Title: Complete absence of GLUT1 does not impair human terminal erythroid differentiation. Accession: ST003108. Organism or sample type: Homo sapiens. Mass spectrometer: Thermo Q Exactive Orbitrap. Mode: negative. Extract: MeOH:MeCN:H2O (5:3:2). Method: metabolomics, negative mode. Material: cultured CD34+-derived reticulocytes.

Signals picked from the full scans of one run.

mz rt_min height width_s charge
156.964 0.04 1.6e3 3 -
187.013 0.04 1.2e3 5 -
241.181 0.05 1.6e3 4 -
683.173 0.05 1.5e3 5 -
141.018 0.06 2.7e3 3 -
140.984 0.06 1.4e3 6 -
118.925 0.07 6.9e3 9 -
172.141 0.07 1.9e3 17 -
179.902 0.07 1.6e3 4 -
177.859 0.07 1.3e3 7 -
100.963 0.07 1.1e3 8 -
179.859 0.07 1.1e3 6 -
91.028 0.07 1.0e3 4 -
142.974 0.07 1.4e3 7 -
160.015 0.07 1.3e3 3 -
269.249 0.08 1.7e3 7 -
150.008 0.08 1.5e3 12 -
204.903 0.08 9.9e2 3 -
368.893 0.09 1.9e3 5 -
146.996 0.10 1.4e3 3 -
145.999 0.10 1.4e3 5 -
140.034 0.10 1.3e3 3 -
150.888 0.11 1.2e4 2 -
110.035 0.11 1.5e3 8 -
224.032 0.11 1.3e3 7 -
202.025 0.11 1.3e3 7 -
222.968 0.11 1.1e3 3 -
163.022 0.11 1.1e3 5 -
231.021 0.11 1.1e3 5 -
187.133 0.11 9.0e2 3 -
180.889 0.11 8.4e2 4 -
159.978 0.12 1.2e3 4 -
174.860 0.13 1.5e3 7 -
346.056 0.13 1.4e3 11 -
261.025 0.13 1.3e3 4 -
268.860 0.13 1.1e3 4 -
143.034 0.13 9.6e2 4 -
121.039 0.13 9.4e2 5 -
91.028 0.13 2.0e3 3 -
286.916 0.13 1.8e3 11 -
